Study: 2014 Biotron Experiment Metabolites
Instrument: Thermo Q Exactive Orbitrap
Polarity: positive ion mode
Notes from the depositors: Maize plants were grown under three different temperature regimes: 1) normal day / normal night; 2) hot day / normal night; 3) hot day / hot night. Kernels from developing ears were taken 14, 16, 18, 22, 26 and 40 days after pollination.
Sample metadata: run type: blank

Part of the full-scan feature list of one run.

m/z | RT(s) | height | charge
82.0198 | 615 | 6.4e4 | -
122.5113 | 615 | 5.6e4 | -
116.0156 | 615 | 4.1e4 | -
83.0414 | 615 | 8.5e4 | -
315.1136 | 615 | 1.1e5 | -
99.0144 | 615 | 5.8e4 | -
111.0668 | 616 | 6.9e4 | -
126.5424 | 616 | 4.1e4 | -
90.0087 | 616 | 4.3e4 | -
83.0526 | 617 | 7.3e4 | -
70.0132 | 617 | 1.4e5 | -
173.5756 | 617 | 6.7e4 | -
123.5456 | 617 | 1.1e5 | -
219.1469 | 618 | 1.1e5 | -
122.5625 | 618 | 4.3e4 | -
123.0553 | 618 | 4.0e4 | -
82.0228 | 618 | 2.1e5 | -
153.0624 | 618 | 7.9e4 | -
130.5220 | 618 | 7.0e4 | -
197.1651 | 618 | 5.7e4 | -
94.5462 | 618 | 1.7e5 | -
102.0066 | 618 | 1.6e5 | -
208.1910 | 619 | 8.5e4 | -
115.1121 | 619 | 1.4e5 | -
156.0861 | 619 | 1.1e5 | -
111.0557 | 619 | 8.7e4 | -
173.1538 | 619 | 6.4e4 | -
156.1384 | 619 | 3.9e4 | -
91.0283 | 619 | 2.5e5 | -
102.0231 | 620 | 1.4e5 | -
83.0526 | 620 | 7.4e4 | -
236.2222 | 620 | 5.9e4 | -
122.5126 | 620 | 5.3e4 | -
122.5327 | 620 | 4.5e4 | -
123.0551 | 620 | 4.1e4 | -
110.0517 | 620 | 3.9e4 | -
109.5222 | 620 | 3.9e5 | -
111.0669 | 622 | 7.8e4 | -
122.5624 | 622 | 4.3e4 | -
226.0124 | 623 | 7.8e4 | -
90.5072 | 624 | 7.5e4 | -
115.0161 | 624 | 5.0e4 | -
229.0505 | 624 | 7.2e4 | -
90.0089 | 625 | 5.7e4 | -
122.5327 | 625 | 4.7e4 | -
132.0354 | 625 | 5.9e4 | -
102.0125 | 626 | 6.6e4 | -
207.0687 | 626 | 4.6e4 | -
111.0669 | 626 | 7.7e4 | -
99.0144 | 626 | 8.3e4 | -
83.0413 | 627 | 9.4e4 | -
123.0554 | 627 | 4.8e4 | -
234.1466 | 629 | 2.0e5 | 1
164.0381 | 629 | 6.0e4 | -
91.0252 | 629 | 4.1e4 | -
212.1648 | 629 | 1.1e5 | -
193.1590 | 629 | 9.1e4 | -
83.5176 | 629 | 7.9e4 | -
138.0663 | 629 | 4.4e4 | -
251.1619 | 629 | 2.3e5 | -
211.1695 | 630 | 8.3e4 | -
505.3354 | 630 | 4.3e4 | -
112.0377 | 630 | 5.1e4 | -
311.1468 | 630 | 4.2e4 | -
500.3793 | 630 | 4.7e4 | -
252.1654 | 630 | 4.3e4 | -
99.0144 | 631 | 7.8e4 | -
110.0509 | 631 | 4.0e4 | -
204.1022 | 631 | 4.2e4 | -
94.5462 | 632 | 1.6e5 | -
321.2040 | 632 | 4.8e4 | -
175.0938 | 632 | 4.9e4 | -
122.5127 | 632 | 4.2e4 | -
102.0186 | 633 | 4.4e4 | -
102.0566 | 633 | 5.4e4 | -
90.0089 | 633 | 5.1e4 | -
194.1182 | 633 | 1.1e5 | -
102.0610 | 634 | 1.3e5 | -
99.0143 | 634 | 6.4e4 | -
169.0758 | 634 | 5.2e4 | -
234.9567 | 634 | 4.8e4 | -
405.2847 | 635 | 4.8e4 | -
288.9220 | 635 | 1.5e5 | -
229.1437 | 636 | 5.8e4 | -
122.5625 | 636 | 5.1e4 | -
82.0199 | 636 | 5.0e4 | -
242.6330 | 636 | 4.0e4 | -
94.5462 | 636 | 1.7e5 | -
132.0355 | 636 | 7.7e4 | -
122.5844 | 636 | 5.8e4 | -
125.0457 | 636 | 4.9e4 | -
70.0132 | 637 | 1.3e5 | -
263.1253 | 637 | 4.7e4 | -
348.2741 | 638 | 1.1e5 | -
111.0669 | 638 | 8.7e4 | -
295.2267 | 638 | 6.9e4 | -
183.1333 | 638 | 4.8e4 | -
102.0232 | 638 | 1.4e5 | -
353.2302 | 638 | 8.2e4 | -
122.5328 | 638 | 4.8e4 | -
185.1538 | 638 | 4.3e4 | -
136.0219 | 639 | 1.7e5 | -
102.0611 | 639 | 1.3e5 | -
205.6145 | 639 | 1.1e5 | 2
226.1276 | 639 | 6.9e4 | -
123.0556 | 639 | 4.6e4 | -
195.1381 | 639 | 4.4e4 | -
99.0143 | 640 | 6.0e4 | -
77.9994 | 640 | 4.4e4 | -
83.0529 | 641 | 9.3e4 | -
350.2304 | 641 | 7.8e4 | -
155.1068 | 641 | 1.0e5 | -
174.5837 | 641 | 4.2e4 | -
132.5316 | 641 | 2.4e5 | -
122.5831 | 641 | 6.8e4 | -
89.5073 | 642 | 5.3e5 | -
226.1801 | 642 | 4.0e5 | 1
266.1725 | 642 | 2.4e5 | 1
83.0808 | 642 | 9.4e4 | -
99.0145 | 642 | 6.8e4 | -
137.0599 | 642 | 4.6e4 | -
83.0405 | 642 | 9.0e4 | -
182.5992 | 642 | 8.4e4 | 2
154.0702 | 642 | 4.4e4 | -
427.2673 | 642 | 1.9e5 | 1
121.0653 | 643 | 1.1e5 | -
112.5202 | 643 | 5.1e4 | -
70.0132 | 644 | 1.2e5 | -
90.0090 | 644 | 4.9e4 | -
235.1310 | 644 | 4.8e4 | -
94.5467 | 644 | 1.7e5 | -
356.9096 | 644 | 5.5e4 | -
123.0554 | 644 | 4.1e4 | -
157.1225 | 645 | 4.5e4 | -
227.1643 | 645 | 8.9e4 | -
111.0669 | 645 | 7.9e4 | -
270.2069 | 645 | 4.2e4 | -
122.5440 | 647 | 5.8e4 | -
265.2165 | 648 | 4.4e4 | -
213.1461 | 648 | 7.7e4 | -
122.5328 | 648 | 4.6e4 | -
112.5202 | 648 | 5.6e4 | -
184.4858 | 648 | 4.2e4 | -
123.0549 | 649 | 4.2e4 | -
102.0232 | 649 | 1.2e5 | -
83.0529 | 649 | 8.6e4 | -
123.0552 | 649 | 4.5e4 | -
94.5466 | 649 | 1.5e5 | -
113.1078 | 649 | 7.7e4 | -
99.0144 | 649 | 4.9e4 | -
214.1804 | 650 | 3.6e5 | -
261.9613 | 650 | 4.7e4 | -
192.0620 | 650 | 6.4e4 | -
132.0354 | 651 | 6.2e4 | -
99.0144 | 651 | 6.2e4 | -
122.5114 | 651 | 5.8e4 | -
227.1254 | 651 | 5.6e4 | -
83.0407 | 651 | 9.1e4 | -
236.1621 | 652 | 4.4e5 | -
215.1837 | 652 | 5.2e4 | -
82.0228 | 652 | 2.0e5 | -
335.1004 | 652 | 1.7e5 | 1
83.0809 | 652 | 1.0e5 | -
558.4218 | 653 | 4.6e4 | -
110.0084 | 653 | 3.9e4 | -
94.5461 | 653 | 1.5e5 | -
237.1654 | 653 | 5.7e4 | -
90.5074 | 653 | 1.0e5 | -
123.0553 | 653 | 4.4e4 | -
139.0756 | 654 | 4.5e4 | -
70.0132 | 654 | 1.5e5 | -
83.0527 | 654 | 9.0e4 | -
139.1121 | 654 | 7.6e4 | -
327.1415 | 655 | 4.9e4 | -
309.1673 | 655 | 4.4e4 | -
102.0456 | 655 | 1.5e5 | -
83.0693 | 655 | 1.1e5 | -
265.2165 | 655 | 6.9e4 | -
122.5623 | 655 | 6.1e4 | -
126.5425 | 655 | 5.4e4 | -
233.1625 | 656 | 1.2e5 | -
112.0377 | 656 | 4.6e4 | -
211.1806 | 656 | 5.7e4 | -
151.1120 | 657 | 7.4e4 | -
123.0546 | 657 | 4.7e4 | -
89.5073 | 657 | 5.3e5 | -
109.0654 | 657 | 4.1e4 | -
110.5223 | 657 | 5.1e5 | -
90.5074 | 657 | 8.7e4 | -
122.5127 | 657 | 4.9e4 | -
83.0813 | 658 | 1.1e5 | -
82.0228 | 658 | 1.9e5 | -
94.5462 | 658 | 1.6e5 | -
83.0407 | 658 | 1.0e5 | -
102.0233 | 658 | 1.3e5 | -
112.5202 | 658 | 6.4e4 | -
83.5175 | 659 | 5.4e4 | -
102.0618 | 659 | 1.3e5 | -
111.0669 | 660 | 8.4e4 | -
235.0003 | 660 | 8.0e4 | -
